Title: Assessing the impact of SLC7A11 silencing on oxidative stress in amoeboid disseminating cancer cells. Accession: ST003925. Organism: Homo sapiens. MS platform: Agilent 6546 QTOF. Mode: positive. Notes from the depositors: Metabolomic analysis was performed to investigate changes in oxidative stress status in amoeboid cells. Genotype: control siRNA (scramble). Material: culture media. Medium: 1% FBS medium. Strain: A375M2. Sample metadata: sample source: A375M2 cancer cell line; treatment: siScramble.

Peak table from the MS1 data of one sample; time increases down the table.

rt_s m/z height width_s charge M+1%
477 325.086 6.7e3 4 - -
477 120.053 6.5e3 11 - -
477 593.903 6.0e3 12 - -
477 772.061 6.0e3 10 - -
477 830.950 5.7e3 7 - -
478 531.084 9.1e3 11 - -
478 192.032 7.7e3 11 - -
478 210.058 7.0e3 9 - -
478 529.094 6.9e3 11 - -
479 120.210 3.6e4 12 - -
479 451.139 1.2e4 4 - -
479 665.047 6.9e3 4 - -
480 456.006 3.2e4 10 - -
480 407.163 2.9e4 5 1 34
480 116.033 2.2e4 6 - -
480 462.023 1.8e4 5 - -
480 224.087 1.7e4 11 - -
480 445.123 1.3e4 5 - -
480 477.989 1.3e4 5 - -
480 484.005 1.2e4 4 - -
480 283.070 1.2e4 5 - -
480 675.932 1.1e4 5 - -
480 156.100 1.0e4 5 - -
480 174.111 8.5e3 5 - -
480 599.102 7.6e3 5 - -
480 260.070 7.5e3 5 - -
480 697.914 7.5e3 4 - -
480 112.075 6.8e3 6 - -
480 429.146 6.2e3 5 - -
480 621.081 6.1e3 5 - -
480 637.050 5.8e3 5 - -
480 130.085 5.6e3 4 - -
481 505.170 1.9e4 5 - -
481 440.039 1.6e4 6 - -
481 160.095 1.6e4 5 - -
481 418.048 1.5e4 10 - -
481 653.134 1.4e4 5 1 24
481 631.968 1.4e4 11 1 23
481 113.059 1.0e4 5 - -
481 499.154 1.0e4 4 - -
481 675.111 1.0e4 4 - -
481 653.949 8.7e3 11 - -
481 616.006 7.8e3 5 - -
481 691.081 7.5e3 4 - -
481 418.064 7.1e3 7 - -
481 697.099 6.8e3 4 - -
481 200.057 6.8e3 9 - -
481 153.051 6.6e3 4 - -
481 615.996 5.9e3 9 - -
482 609.988 1.6e4 10 - -
482 198.961 5.7e3 38 - -
482 867.035 5.6e3 8 - -
483 165.030 9.3e3 4 - -
483 200.090 6.0e3 9 - -
484 411.220 3.1e4 5 1 26
484 150.076 2.1e4 5 - -
484 371.201 1.6e4 11 1 22
484 100.075 1.4e4 18 - -
484 174.147 1.2e4 4 - -
484 267.093 9.7e3 6 - -
484 467.692 9.5e3 8 2 69
484 458.686 8.5e3 7 2 54
484 217.103 7.8e3 11 - -
484 597.240 6.7e3 10 - -
484 471.106 6.6e3 6 - -
484 438.206 5.4e3 9 - -
485 261.088 2.2e4 10 1 19
485 269.109 6.6e3 8 - -
485 176.090 6.5e3 9 - -
485 231.082 6.3e3 7 - -
485 182.077 6.1e3 6 - -
485 341.910 5.8e3 7 - -
486 128.001 1.7e4 10 - -
486 471.972 1.2e4 10 - -
486 433.202 1.1e4 6 - -
486 199.070 1.0e4 13 - -
486 647.934 8.0e3 10 - -
486 150.021 7.9e3 6 - -
486 169.132 7.2e3 4 - -
486 143.080 6.4e3 11 - -
486 329.075 6.0e3 5 - -
487 383.189 2.7e4 10 1 21
487 181.096 1.4e4 23 - -
487 209.127 9.6e3 11 - -
487 302.157 8.3e3 5 - -
487 138.090 5.6e3 4 - -
487 112.111 5.6e3 4 - -
488 209.090 2.3e4 38 - -
488 132.010 7.2e3 6 - -
489 202.015 3.3e4 5 1 11
489 201.067 2.5e4 14 - -
489 247.073 1.5e4 6 - -
489 276.129 1.4e4 4 - -
489 184.005 9.3e3 7 - -
489 253.080 8.4e3 6 - -
489 174.021 5.7e3 5 - -
490 130.064 1.4e4 7 - -
490 352.943 6.8e3 12 - -
490 277.090 6.7e3 10 - -
490 363.113 6.5e3 7 - -
490 414.840 5.6e3 42 - -
491 321.142 2.6e4 5 1 23
491 102.090 2.1e4 7 - -
491 485.355 1.8e4 4 - -
491 261.111 7.6e3 8 - -
491 395.142 7.3e3 6 - -
491 250.151 6.3e3 5 - -
491 123.116 6.0e3 5 - -
491 303.131 5.5e3 4 - -
492 144.064 1.7e4 5 - -
492 106.064 1.1e4 9 - -
492 293.042 1.1e4 35 - -
492 309.153 9.3e3 5 - -
493 327.152 2.8e4 7 - -
493 196.915 1.4e4 37 - -
493 239.965 1.1e4 41 - -
493 275.100 8.6e3 10 - -
493 260.121 6.7e3 8 - -
494 134.059 2.5e4 9 1 13
494 249.121 1.3e4 9 1 21
494 291.131 5.7e3 6 - -
494 230.889 5.6e3 42 - -
495 376.114 1.7e4 5 1 26
495 151.061 1.7e4 9 - -
495 247.105 1.3e4 10 - -
495 122.059 1.1e4 9 - -
495 123.067 8.3e3 9 - -
495 160.074 8.1e3 9 - -
496 358.104 2.4e4 7 1 21
496 287.067 1.5e4 5 - -
496 158.026 1.3e4 12 - -
496 647.044 1.2e4 7 - -
496 471.083 7.3e3 7 1 33
496 212.036 6.0e3 7 - -
496 477.098 5.7e3 10 - -
497 118.946 7.6e3 39 - -
497 410.816 6.0e3 43 - -
497 248.064 5.7e3 10 - -
497 307.093 5.6e3 8 - -
498 394.106 7.1e3 8 - -
498 414.834 5.9e3 11 - -
499 198.939 2.3e4 41 - -
499 258.168 1.1e4 5 - -
499 176.979 6.8e3 18 - -
499 282.891 6.4e3 41 - -
500 116.940 3.0e4 41 - -
500 132.101 1.2e4 10 - -
500 218.938 1.1e4 41 - -
501 144.101 1.6e4 14 - -
501 102.942 7.5e3 40 - -
501 100.963 5.7e3 21 - -
502 214.926 1.7e4 18 - -
502 141.101 1.4e4 5 - -
502 218.888 1.0e4 41 - -
502 604.788 9.3e3 37 - -
502 144.064 7.7e3 5 - -
503 428.826 2.7e4 41 - -
503 110.008 6.0e3 41 - -
503 127.071 5.9e3 8 - -
503 626.766 5.8e3 28 - -
504 157.082 7.3e3 7 - -
505 102.925 3.2e4 40 - -
505 450.808 9.4e3 22 - -
505 176.089 7.1e3 15 - -
505 146.116 7.0e3 10 - -
506 281.097 1.5e4 6 1 15
506 413.139 1.4e4 6 - -
506 717.270 1.1e4 6 1 49
506 126.935 1.1e4 26 - -
506 136.930 9.8e3 39 - -
506 510.189 8.0e3 10 2 44
506 299.059 7.9e3 28 - -
506 162.075 7.3e3 6 - -
506 200.928 6.2e3 40 - -
507 275.108 2.0e4 12 1 14
507 291.132 9.2e3 7 - -
507 321.149 7.1e3 10 - -
507 309.142 5.6e3 7 - -
508 136.061 1.8e4 6 - -
509 495.198 3.4e4 10 1 25
509 229.153 3.0e4 6 1 12
509 275.158 2.8e4 5 1 15
509 297.140 2.1e4 6 - -
509 397.205 1.7e4 7 1 24
509 186.006 1.3e4 7 - -
509 298.095 1.2e4 5 - -
509 132.042 8.7e3 6 - -
509 215.137 7.3e3 5 - -
509 121.990 6.7e3 8 - -
509 188.090 6.1e3 7 - -
509 142.085 5.7e3 6 - -
510 656.052 4.0e4 7 1 26
510 480.093 3.8e4 7 1 24
510 177.063 3.0e4 7 - -
510 125.539 2.3e4 7 - -
510 640.084 2.1e4 7 1 25
510 905.261 1.9e4 5 1 51
510 130.049 1.9e4 8 - -
510 317.073 1.7e4 7 1 19
510 832.016 1.6e4 7 1 25
510 618.106 1.6e4 7 1 24
510 678.034 1.4e4 8 1 32
510 140.001 1.4e4 7 - -
510 119.035 1.3e4 7 - -
510 148.551 1.2e4 6 - -
510 869.960 1.0e4 7 1 38
510 853.994 1.0e4 8 1 35
510 250.070 1.0e4 7 - -
510 102.054 1.0e4 8 - -
510 269.112 1.0e4 6 - -
510 108.054 9.4e3 6 - -
510 379.195 9.3e3 7 1 26
510 313.102 9.2e3 7 - -
510 178.070 8.7e3 7 - -
510 148.059 8.6e3 7 - -
510 794.068 8.4e3 7 1 35
510 267.095 8.2e3 6 - -
510 399.915 7.6e3 8 - -
510 134.052 7.6e3 6 - -
510 875.975 6.6e3 8 - -
510 200.552 6.3e3 5 - -
510 335.084 6.0e3 6 - -
510 361.969 6.0e3 8 - -
510 159.034 6.0e3 8 - -
510 816.045 5.9e3 7 - -
510 1097.193 5.9e3 5 1 44
510 252.142 5.8e3 12 - -
510 921.226 5.7e3 5 1 42
511 277.114 2.5e4 6 1 13
511 290.100 1.8e4 7 1 24
511 486.107 1.6e4 8 1 28
511 255.132 1.3e4 7 - -
511 662.068 1.2e4 8 1 40
511 693.997 8.5e3 6 - -
511 838.031 7.0e3 7 1 45
511 121.050 6.6e3 29 - -
511 700.016 5.8e3 8 - -
512 306.189 1.4e4 6 - -
512 349.137 7.1e3 8 - -
512 684.047 5.8e3 7 - -
513 255.095 2.2e4 35 - -
513 140.949 1.2e4 41 - -
513 293.109 8.3e3 9 - -
513 367.147 7.2e3 7 - -
513 476.203 6.4e3 4 - -
513 304.173 6.0e3 8 - -
514 469.005 9.6e3 36 - -
514 302.890 6.2e3 41 - -
514 156.064 6.2e3 30 - -
514 333.154 5.6e3 5 - -
515 628.358 5.5e3 8 - -
516 227.173 6.0e3 6 - -
517 249.155 2.3e4 9 - -
517 109.942 8.7e3 35 - -
517 456.824 8.3e3 15 - -
517 116.070 5.6e3 9 - -
518 261.143 3.1e4 5 1 15
518 132.101 1.5e4 6 - -
518 117.930 1.4e4 12 - -
518 246.933 1.0e4 41 - -
518 283.124 6.9e3 5 - -
518 198.111 6.5e3 5 - -
518 176.069 5.6e3 7 - -
518 244.116 5.4e3 6 - -
519 134.059 3.9e4 4 - -
519 124.074 1.9e4 4 - -
519 298.868 1.4e4 36 - -
519 374.902 1.3e4 40 1 19
519 170.080 9.5e3 4 - -
519 258.880 8.4e3 14 - -
519 626.768 7.1e3 8 - -
519 106.064 6.5e3 4 - -
519 396.883 5.7e3 12 - -
520 156.080 2.0e4 4 - -
520 180.929 1.8e4 41 - -
520 585.369 9.2e3 4 1 36
520 304.884 6.6e3 13 - -
520 218.909 5.9e3 40 - -
521 176.979 6.9e3 19 - -
521 263.144 5.6e3 27 - -
523 252.863 1.3e4 8 - -
523 226.106 9.2e3 6 - -
523 205.472 5.8e3 3 - -
523 431.106 5.5e3 11 - -
524 242.915 2.4e4 6 - -
524 164.088 1.4e4 11 - -
524 461.957 1.3e4 5 - -
524 597.038 9.0e3 4 - -
524 610.804 7.7e3 16 - -
524 455.941 7.6e3 5 - -
524 264.897 7.6e3 8 - -
524 138.021 6.6e3 11 - -
524 632.784 6.4e3 15 - -
524 394.850 6.4e3 17 - -
524 398.872 5.5e3 16 - -
525 109.012 2.9e4 8 1 15
525 140.069 2.6e4 8 1 13
525 529.062 2.4e4 6 1 26
525 196.035 2.2e4 4 - -
525 377.994 2.1e4 6 1 27
525 569.932 2.1e4 6 - -
525 276.019 2.0e4 4 2 29
525 202.923 1.8e4 15 - -
525 152.055 1.8e4 9 - -
525 742.971 1.7e4 6 1 25
525 337.134 1.7e4 5 - -
525 551.043 1.4e4 4 - -
525 591.914 1.4e4 5 - -
525 122.044 1.4e4 9 1 16
525 613.013 1.2e4 5 - -
525 150.039 1.2e4 9 - -
525 418.877 1.2e4 9 - -
525 338.001 1.1e4 9 - -
525 258.004 1.1e4 8 - -
525 613.896 1.0e4 5 - -
525 124.060 9.3e3 8 - -
525 442.144 9.2e3 5 - -
525 284.510 8.7e3 5 - -
525 399.987 7.7e3 4 - -
525 409.940 7.2e3 5 - -
525 726.993 6.8e3 5 - -
525 515.072 6.6e3 6 - -
525 607.880 6.5e3 6 - -
525 764.952 5.9e3 4 - -
525 236.907 5.8e3 4 - -
525 136.006 5.6e3 6 - -
526 135.969 2.6e4 10 - -
526 547.952 2.2e4 8 1 17
526 164.001 2.1e4 8 - -
526 383.127 1.7e4 7 - -
526 166.016 1.4e4 10 - -
526 212.075 1.3e4 7 - -
526 198.060 1.2e4 8 - -
526 585.898 1.2e4 7 1 16
526 100.027 1.1e4 11 - -
526 169.064 1.1e4 8 - -
526 387.962 8.3e3 7 - -
526 114.033 7.3e3 12 - -
526 246.024 7.2e3 9 - -
526 378.005 6.6e3 6 - -
526 122.027 5.9e3 9 - -
526 462.967 5.7e3 10 - -
527 249.059 4.0e4 9 1 13
527 396.894 1.6e4 43 - -
527 771.097 1.4e4 7 1 39
527 598.054 1.0e4 9 1 32
527 120.011 1.0e4 9 - -
527 152.037 9.2e3 8 - -
527 297.140 6.8e3 5 - -
527 321.128 6.4e3 4 - -
527 353.099 6.1e3 9 1 38
528 576.077 3.6e4 7 1 22
528 410.166 2.8e4 5 1 32
528 122.070 2.7e4 5 - -
528 541.211 2.7e4 7 1 46
528 374.913 1.7e4 10 - -
528 456.951 1.2e4 10 1 18
528 614.024 1.1e4 10 - -
528 177.062 9.2e3 8 - -
528 755.117 8.3e3 8 1 43
528 447.003 7.3e3 9 - -
528 375.982 6.8e3 11 - -
528 789.984 6.8e3 7 - -
528 253.110 6.6e3 4 - -
529 384.137 3.9e4 7 1 33
529 557.187 2.7e4 6 1 32
529 594.968 2.2e4 8 1 22
529 127.065 1.4e4 11 - -
529 562.089 1.3e4 8 1 33
529 799.055 1.0e4 7 1 32
529 821.036 9.7e3 8 1 31
529 849.159 9.7e3 6 - -
529 588.226 8.6e3 7 - -
529 416.087 7.6e3 6 - -
529 1025.119 5.4e3 6 1 41
530 103.053 3.6e4 7 1 11
530 623.093 2.5e4 6 1 32
530 651.218 1.8e4 6 1 41
530 447.130 1.7e4 7 1 30
530 431.165 1.6e4 6 1 28
530 1031.270 1.6e4 6 1 69
530 604.203 1.3e4 7 1 45
530 160.085 1.2e4 7 - -
530 114.045 1.1e4 8 - -
530 243.051 1.1e4 7 - -
530 607.115 1.0e4 6 1 52
530 635.241 9.7e3 6 1 60
530 827.180 7.9e3 4 1 42
530 425.020 7.7e3 7 - -
530 645.071 7.2e3 6 - -
530 616.948 7.1e3 9 - -
530 381.058 6.9e3 8 - -
530 126.043 6.5e3 9 - -
530 589.229 5.7e3 5 - -
530 837.004 5.4e3 6 - -
531 116.060 3.8e4 8 - -
531 261.142 3.5e4 9 1 14
531 105.069 2.6e4 7 - -
531 140.048 2.2e4 7 - -
531 105.044 1.7e4 7 - -
